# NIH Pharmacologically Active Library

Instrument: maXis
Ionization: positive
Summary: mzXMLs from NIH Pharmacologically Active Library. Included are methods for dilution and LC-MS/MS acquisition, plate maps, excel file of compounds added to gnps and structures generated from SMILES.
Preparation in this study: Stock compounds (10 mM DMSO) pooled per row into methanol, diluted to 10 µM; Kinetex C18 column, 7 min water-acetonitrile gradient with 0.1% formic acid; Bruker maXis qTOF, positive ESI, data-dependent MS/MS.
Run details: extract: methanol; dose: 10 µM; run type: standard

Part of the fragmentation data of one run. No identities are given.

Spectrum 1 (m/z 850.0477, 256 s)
99.123 231
112.034 242
140.001 247
162.959 301
174.995 166
185.951 204
194.024 199
245.934 269
295.938 204
317.936 269
319.909 188
345.017 242
347.936 193
370.851 193
407.119 215
431.963 204
445.848 311
455.442 290
543.948 188
547.962 172
563.992 306
564.980 183
648.721 177
661.798 236
671.738 188
674.981 215
675.982 516
689.161 177
693.986 215
717.376 172
761.045 199
768.177 247
807.361 166
807.997 999
809.006 349
810.016 183

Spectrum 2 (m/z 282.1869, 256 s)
133.067 106
145.837 122
169.085 132
171.099 229
182.096 132
183.104 84
183.902 132
184.114 999
185.115 248
189.020 103
195.090 119
196.117 132
198.129 122
209.137 42
210.116 32
212.156 151
225.099 151
240.172 187
240.280 132
282.187 116

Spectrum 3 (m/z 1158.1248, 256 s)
96.115 165
181.015 180
190.020 225
203.814 170
235.095 185
237.024 155
237.111 999
238.114 475
238.144 190
239.094 205
239.174 180
241.123 195
485.524 230
490.078 165
510.757 180
598.050 165
689.197 285
695.240 145
721.037 180
763.748 170
766.881 155
783.951 240
828.644 160
846.928 195
921.994 205
929.964 255
930.869 160
930.917 195
943.966 175
944.037 200
945.022 175
946.999 160
951.648 225
969.356 175
1055.022 160
1110.057 190

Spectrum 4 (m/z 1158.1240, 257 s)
126.999 99
133.985 86
172.030 65
181.047 81
200.056 99
206.120 99
232.086 88
237.110 999
238.115 185
239.094 195
239.929 70
239.984 86
241.107 96
241.116 86
278.143 91
318.810 91
398.237 52
516.974 86
570.610 42
661.732 68
712.528 52
734.988 78
741.976 81
777.683 83
785.629 47
826.972 65
852.969 83
875.129 96
943.997 91
972.408 88
976.552 101
998.542 107
1010.679 47
1054.938 60
1107.751 81
1114.990 91

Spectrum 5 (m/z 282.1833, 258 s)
154.065 621
156.102 50
169.080 250
170.099 171
172.111 228
172.919 307
181.087 342
183.096 200
184.115 999
184.164 93
185.103 264
224.023 228
241.111 243

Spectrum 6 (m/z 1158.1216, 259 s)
147.914 177
233.143 317
235.134 183
237.112 999
238.111 457
239.104 166
241.066 263
242.110 183
329.239 231
347.725 183
389.048 113
392.274 150
435.881 118
481.152 204
485.453 269
494.343 193
587.844 285
593.867 199
610.157 129
611.647 263
691.765 156
702.037 150
722.700 145
722.834 172
808.968 242
843.936 150
860.495 113
865.026 258
887.928 210
923.004 113
944.003 150
944.961 183
945.022 150
976.576 124
1045.682 188
1120.525 118

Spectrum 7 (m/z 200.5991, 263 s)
98.080 63
100.099 78
100.889 59
101.947 59
113.104 65
115.055 114
126.047 66
130.081 63
135.999 71
137.003 59
139.050 164
140.029 82
140.051 99
142.066 194
146.059 58
153.059 117
154.066 412
157.091 60
166.068 143
167.072 119
168.078 63
170.061 122
171.105 76
172.030 62
173.025 102
180.086 76
184.078 60
185.029 118
186.036 999
187.036 155
188.035 62
196.893 68
197.031 524
198.037 275
199.039 92

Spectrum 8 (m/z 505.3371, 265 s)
113.100 46
133.032 44
166.988 56
228.802 40
252.121 46
272.066 52
274.072 53
281.145 61
297.985 42
298.852 37
316.841 33
320.686 27
324.873 66
324.941 54
341.654 60
343.130 50
350.868 33
351.054 41
357.400 52
402.127 56
421.855 57
426.808 64
427.676 19
429.291 52
437.203 69
437.470 73
447.282 31
450.064 48
487.148 33
505.334 999

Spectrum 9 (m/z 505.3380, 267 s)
140.912 29
157.086 33
180.042 27
191.953 25
194.060 31
198.971 33
223.930 33
229.088 35
251.086 25
260.900 31
271.957 25
272.956 29
273.166 29
276.913 24
292.704 22
296.863 36
298.312 23
313.202 22
318.245 28
323.901 26
344.847 23
387.225 27
403.369 24
424.763 22
426.155 30
429.811 22
430.273 37
433.930 24
446.823 26
447.290 34
462.336 27
465.122 24
468.377 25
477.671 29
490.492 29
505.334 999

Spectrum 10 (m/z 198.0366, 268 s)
57.958 433
106.996 366
113.090 300
113.110 375
113.130 433
115.054 441
116.977 283
118.959 166
120.955 891
127.126 400
130.965 266
134.176 291
138.967 283
139.050 333
140.954 366
142.157 108
153.073 300
154.063 566
156.971 575
163.071 325
166.063 308
167.003 233
167.073 200
170.026 483
171.024 308
173.026 233
173.147 108
174.214 158
175.997 250
180.084 383
184.081 83
186.040 999
187.036 375
194.080 316
194.982 333
198.035 674

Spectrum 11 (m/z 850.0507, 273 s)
235.981 205
236.942 205
245.937 242
250.185 177
257.944 167
276.989 228
295.935 376
307.781 144
320.896 218
327.980 172
339.946 167
345.202 144
372.889 153
384.828 177
428.166 158
436.147 158
452.967 200
463.369 163
467.973 144
543.964 223
566.955 181
594.013 153
596.995 205
600.140 205
637.888 149
644.046 181
655.965 214
675.977 163
677.010 177
693.990 200
791.963 181
807.401 181
807.999 999
808.991 195
809.061 205
810.000 186

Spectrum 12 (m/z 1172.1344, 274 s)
87.981 154
105.035 100
107.960 160
119.070 117
135.010 150
214.945 110
249.141 127
250.180 237
251.127 999
252.125 294
253.134 110
253.859 107
257.123 94
268.183 100
272.013 137
373.936 210
405.010 104
407.136 147
422.167 94
438.187 154
531.989 120
544.845 117
549.132 94
585.737 104
608.085 170
668.776 124
720.915 114
797.260 144
834.706 100
850.797 110
871.161 90
894.215 90
943.999 147
976.503 100
993.293 90
1050.271 120

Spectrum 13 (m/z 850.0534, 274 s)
122.062 119
245.930 142
251.121 123
257.976 158
267.018 165
298.144 123
320.907 135
326.026 150
354.067 138
356.964 138
364.091 158
365.931 138
389.013 200
395.921 131
396.052 127
432.829 154
460.157 161
471.964 115
501.775 119
515.333 138
519.775 154
523.157 131
528.968 150
563.960 131
609.932 127
609.966 169
655.981 135
658.057 131
659.037 146
675.856 146
675.977 154
676.948 142
676.986 146
797.535 127
808.000 999
808.998 273

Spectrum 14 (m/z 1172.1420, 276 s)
72.972 38
136.082 73
158.965 57
204.893 66
249.119 63
250.178 50
251.048 46
251.125 999
252.127 130
447.981 41
471.164 58
607.020 37
607.055 40
656.756 41
688.738 44
690.740 46
697.899 63
700.783 61
701.568 41
712.343 54
725.711 64
766.001 54
799.773 34
841.355 78
848.123 40
851.964 41
861.635 52
901.252 102
918.874 72
943.987 165
944.973 46
976.317 38
1009.542 49
1020.938 32
1026.618 32
1097.825 31

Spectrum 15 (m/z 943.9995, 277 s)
128.952 633
167.009 500
248.739 322
250.177 389
306.128 289
327.310 400
332.160 377
372.163 278
414.108 566
421.799 333
544.803 344
556.798 200
558.245 222
563.974 255
572.037 422
587.772 355
596.722 611
633.392 333
656.816 433
676.741 311
698.088 300
711.907 189
720.706 444
740.649 233
760.875 333
772.033 222
777.795 455
782.230 422
790.681 455
824.633 211
870.778 366
904.678 366
922.424 433
931.040 333
941.991 278
943.988 999

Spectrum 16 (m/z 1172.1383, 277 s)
86.888 60
133.989 77
134.040 88
187.082 54
201.240 69
224.935 75
235.119 67
249.084 65
249.144 73
250.180 104
251.123 999
251.182 121
252.124 181
253.140 73
253.882 54
269.132 108
302.209 67
578.874 58
634.800 88
712.852 67
752.892 96
762.869 69
779.728 67
858.704 56
904.439 69
933.774 81
943.963 60
944.002 346
944.990 56
945.359 58
945.990 58
959.265 71
968.186 61
1020.339 73
1072.504 67
1168.498 73

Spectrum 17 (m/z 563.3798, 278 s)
129.988 70
140.954 82
188.112 93
192.003 86
215.067 63
250.172 84
255.126 61
275.054 63
331.108 58
332.954 63
339.087 45
339.300 58
340.151 58
349.947 80
366.220 61
376.823 70
386.454 63
390.018 56
412.029 75
413.169 58
418.103 56
418.290 72
424.316 47
429.283 65
448.275 42
464.955 58
486.818 54
506.278 45
508.991 59
509.777 51
523.684 75
525.110 54
534.318 68
555.554 33
563.375 999

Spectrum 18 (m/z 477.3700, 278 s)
96.909 72
97.938 91
109.104 97
136.038 110
154.099 41
183.015 103
188.913 81
210.928 79
215.175 72
238.110 52
245.734 62
250.178 999
251.181 153
252.194 66
252.874 54
253.048 31
254.176 58
283.258 66
326.395 46
329.246 48
407.235 52
434.088 25
475.355 56

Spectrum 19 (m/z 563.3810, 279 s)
102.088 34
157.905 32
158.093 37
213.113 26
239.072 30
250.184 36
271.157 25
273.199 44
280.351 28
297.240 28
309.119 28
312.963 35
313.037 27
313.149 29
323.178 28
330.960 29
334.234 26
353.220 25
357.783 33
387.205 24
388.369 31
391.017 31
402.698 33
414.983 25
420.275 28
431.269 28
438.744 29
507.402 31
515.242 25
521.668 34
528.591 34
529.154 31
544.649 29
560.109 25
560.966 27
563.375 999

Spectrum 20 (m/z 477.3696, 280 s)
157.178 66
161.097 98
174.115 82
246.937 68
250.177 999
250.224 78
250.906 22
251.186 201
251.767 55
251.919 25
252.899 61
253.152 22
263.907 37
264.076 82
268.166 86
270.132 72
298.147 63
382.205 27
389.174 31
394.824 43
434.328 74
455.735 70
475.306 86

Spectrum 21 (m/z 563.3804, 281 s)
119.011 18
134.111 17
139.103 17
181.012 16
249.301 15
250.178 17
273.153 29
274.171 17
275.960 18
286.146 15
299.113 15
300.975 19
301.130 15
311.177 16
315.171 21
333.201 17
348.330 16
386.254 19
391.963 15
392.160 17
411.940 15
421.986 17
434.830 17
446.041 20
463.295 15
480.790 14
495.964 16
506.465 15
508.165 17
523.661 21
533.853 18
549.341 21
552.326 16
563.376 999

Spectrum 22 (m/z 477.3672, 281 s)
93.874 198
115.999 108
123.051 250
136.119 125
174.172 155
184.113 224
191.149 207
225.924 194
231.011 181
249.144 151
250.177 999
251.054 47
251.130 129
251.187 250
253.007 108
273.920 65
294.071 82
312.062 121
339.138 95
378.153 108
399.278 99
400.751 190
431.293 103
439.324 112
458.195 142
458.246 103
475.129 151
475.307 52

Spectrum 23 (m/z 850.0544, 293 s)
90.014 308
198.059 263
248.911 346
290.150 270
307.990 270
332.236 263
336.932 285
339.183 308
339.934 270
359.801 233
383.759 248
385.848 293
394.046 330
432.924 300
450.867 233
476.002 300
494.188 233
512.905 285
530.717 285
541.968 293
542.997 330
545.003 353
556.826 413
574.749 248
584.952 270
621.775 225
627.181 353
657.954 233
666.328 421
675.992 526
732.730 255
737.905 285
744.711 270
802.426 278
808.013 999
808.999 413

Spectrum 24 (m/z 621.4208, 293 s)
116.861 102
142.941 52
215.149 70
237.095 63
251.124 97
261.138 50
265.144 56
288.930 65
301.922 61
307.212 70
313.164 68
334.249 68
337.089 50
341.235 65
389.260 74
429.275 70
440.126 65
442.831 66
445.260 63
448.508 54
467.516 81
467.753 66
484.840 56
496.204 61
509.238 61
528.949 61
533.794 68
543.215 90
561.886 52
567.676 74
571.932 70
573.323 102
575.976 57
608.634 54
612.273 50
621.415 999

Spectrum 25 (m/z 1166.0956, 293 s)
129.986 341
166.110 420
241.163 380
245.078 999
246.077 309
247.097 230
248.165 349
249.103 182
249.172 317
315.111 301
401.050 278
420.842 301
422.400 262
425.838 246
505.853 285
513.176 182
633.738 190
637.039 333
661.824 262
703.789 246
720.343 254
796.607 325
799.812 341
802.623 317
849.699 182
878.141 285
919.687 309
942.430 214
944.004 468
944.998 222
957.564 262
964.184 309
969.407 389
969.785 206
1006.546 333
1110.946 587

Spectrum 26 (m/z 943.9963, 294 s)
107.970 383
286.001 84
377.372 420
431.372 514
443.908 551
447.029 187
450.009 318
452.792 271
456.892 224
460.861 336
481.061 392
553.501 252
587.033 364
639.754 308
692.771 541
712.698 215
726.392 308
727.722 318
739.842 205
758.713 159
790.865 299
798.113 271
829.401 112
852.771 290
942.021 177
943.989 999

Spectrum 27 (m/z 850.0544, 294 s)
140.150 225
173.019 148
185.957 182
244.986 158
315.104 205
317.926 134
328.975 249
340.830 148
357.942 143
388.983 163
391.407 225
419.990 196
429.955 186
434.789 186
452.792 167
469.960 158
470.175 196
471.972 163
474.757 148
512.820 172
516.820 186
543.944 215
576.841 196
587.704 148
607.991 196
631.250 163
640.756 143
655.975 306
675.969 153
694.013 172
696.001 177
707.754 167
804.976 163
807.746 220
807.995 999
808.999 335

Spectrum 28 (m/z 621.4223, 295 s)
157.003 16
201.138 19
219.182 16
225.028 18
244.908 14
250.916 15
266.150 17
280.875 14
283.154 17
290.007 14
324.389 15
331.199 15
339.172 14
355.746 16
372.240 14
411.391 16
419.794 16
432.774 17
432.957 17
433.408 15
435.860 14
440.251 15
453.944 14
456.973 20
457.897 18
479.256 21
494.113 14
504.448 16
516.974 16
549.141 16
552.518 15
558.321 16
562.103 16
582.807 16
600.116 14
621.419 999

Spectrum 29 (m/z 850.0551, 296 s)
47.971 219
107.064 239
107.964 277
236.953 316
255.877 277
320.914 277
361.766 342
378.835 200
413.833 206
430.765 200
431.260 271
436.950 277
447.880 316
450.829 200
471.981 213
536.192 200
543.937 329
554.771 271
558.753 206
563.676 219
563.940 232
583.956 239
655.241 206
675.993 348
682.677 245
687.047 219
688.033 271
693.960 277
728.711 213
729.775 200
805.541 258
808.002 999
808.753 400
808.989 419
809.008 245
809.070 361

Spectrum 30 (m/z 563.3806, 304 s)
128.951 999
129.990 826
213.075 576
225.120 960
270.928 672
280.175 192
284.006 384
294.167 653
305.164 672
305.220 154
314.211 615
330.168 327
333.958 480
340.342 288
352.253 845
359.137 519
373.847 538
440.652 384
447.240 922
451.954 730
473.162 788
477.241 884
483.032 653
539.345 538

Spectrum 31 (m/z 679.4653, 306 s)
45.040 73
170.065 89
246.887 36
262.036 85
264.147 62
277.055 82
307.927 100
309.904 73
311.303 114
328.318 69
350.842 56
358.891 64
373.170 49
395.299 60
425.777 74
427.804 73
430.843 47
438.482 42
448.916 56
453.181 67
480.537 47
493.821 56
506.950 73
514.055 87
533.853 51
534.115 64
554.757 62
577.668 73
598.751 51
638.516 44
641.295 49
643.303 56
645.799 40
667.407 56
673.885 54
679.461 999

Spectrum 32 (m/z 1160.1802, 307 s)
123.079 97
235.162 126
237.110 163
237.187 130
238.012 149
239.091 111
239.163 999
240.165 227
241.101 197
241.887 93
242.178 156
243.083 149
243.148 152
258.177 115
364.102 89
421.046 141
573.838 115
579.904 93
664.638 108
665.126 119
737.672 115
745.162 130
754.164 126
776.224 115
792.360 115
794.642 93
804.411 93
899.232 149
927.514 145
943.994 197
944.968 119
948.727 89
953.773 104
969.034 123
973.600 97
1058.529 126

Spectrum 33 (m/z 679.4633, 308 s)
111.119 44
257.113 38
269.018 44
284.831 37
306.825 46
310.935 44
323.998 32
331.695 55
374.809 53
375.152 46
382.976 42
398.968 43
409.162 34
443.149 35
470.093 42
483.456 36
485.984 36
495.680 34
505.316 51
505.915 46
511.855 35
512.319 46
520.088 44
520.714 32
545.374 47
548.791 34
584.076 32
597.928 38
630.410 37
649.273 44
664.058 31
665.480 37
666.245 31
668.271 34
677.056 35
679.460 999

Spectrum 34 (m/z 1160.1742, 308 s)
155.094 214
161.866 137
185.225 119
236.176 224
237.180 178
238.178 219
239.094 251
239.161 999
240.144 233
240.167 292
241.067 242
241.168 214
257.177 105
286.139 187
372.985 173
388.754 132
397.114 150
579.798 128
602.785 110
616.960 169
641.744 187
673.823 137
685.847 132
773.759 119
798.793 128
827.825 178
855.633 128
922.018 123
943.677 132
943.964 287
943.975 269
944.043 224
945.720 201
1025.520 146
1098.734 105
1134.795 146

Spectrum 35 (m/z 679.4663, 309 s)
171.895 32
175.119 34
215.114 21
250.109 22
273.167 35
304.865 23
312.871 33
385.039 29
392.964 20
421.022 32
427.162 30
429.269 34
430.868 29
437.191 28
438.186 28
442.802 26
445.066 23
453.207 26
480.184 24
487.341 21
497.206 26
513.987 35
535.496 26
564.612 22
571.956 33
572.565 32
578.835 37
603.418 27
607.015 36
621.169 26
635.703 23
664.264 27
669.007 46
675.519 26
677.761 28
679.459 999

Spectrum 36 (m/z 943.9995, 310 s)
107.970 391
226.951 326
288.924 423
290.190 478
321.235 337
362.736 271
369.285 543
389.166 250
447.055 337
461.857 228
484.034 445
499.045 445
507.793 434
517.739 434
518.859 380
549.724 250
560.787 391
562.811 326
564.380 554
565.752 413
581.818 326
616.827 500
642.703 337
659.732 271
673.865 543
683.134 489
718.650 326
718.922 434
734.838 337
743.343 239
782.898 467
790.798 337
807.666 261
922.998 293
925.624 261
943.998 999

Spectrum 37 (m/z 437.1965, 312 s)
45.021 65
102.094 83
129.951 46
131.075 77
133.097 51
141.075 44
146.928 70
169.044 61
191.843 77
197.122 61
199.091 74
199.120 49
214.988 46
216.134 38
216.962 58
234.098 54
243.102 55
257.091 46
257.727 38
278.894 45
283.164 55
287.960 73
297.031 81
303.115 60
303.179 65
310.819 46
314.140 70
351.185 44
356.137 64
361.286 46
372.785 45
377.245 51
417.054 42
431.455 45
435.243 54
437.191 999

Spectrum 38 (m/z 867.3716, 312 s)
119.094 39
133.982 33
174.867 27
183.983 32
212.265 33
214.962 26
249.235 49
261.836 39
297.035 47
318.959 46
326.852 32
354.831 30
369.182 31
373.131 44
378.866 34
392.018 32
437.197 46
438.184 34
441.776 26
449.262 39
453.167 999
453.949 40
454.170 239
455.168 210
456.165 40
456.288 27
456.986 26
484.796 36
504.828 26
517.418 28
548.889 36
615.128 31
621.780 44
630.845 36
658.756 27
762.814 28

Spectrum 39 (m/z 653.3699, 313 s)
107.968 42
128.984 55
228.185 32
239.088 77
256.189 71
276.042 57
293.171 45
298.824 36
303.116 51
325.135 46
327.068 45
331.213 52
335.082 44
342.865 45
349.103 42
391.163 51
417.253 51
432.526 35
436.737 44
437.193 999
437.307 44
438.040 49
438.194 371
438.253 36
439.203 125
440.201 44
455.200 61
460.853 41
468.041 39
477.049 57
513.166 71
527.800 51
537.386 51
542.858 54
565.127 35
579.396 44

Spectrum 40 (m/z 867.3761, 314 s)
90.078 29
100.951 45
110.108 37
200.121 45
226.873 43
265.070 30
283.841 31
293.819 35
304.129 34
313.883 35
370.970 37
382.318 30
390.884 32
391.368 31
402.155 41
411.447 33
430.244 29
433.230 29
437.198 141
438.201 42
451.070 42
452.851 35
453.167 999
454.169 243
454.344 34
455.073 30
455.162 194
455.226 36
456.167 35
456.237 33
457.134 31
458.953 31
467.572 32
474.145 37
499.187 31
567.144 31
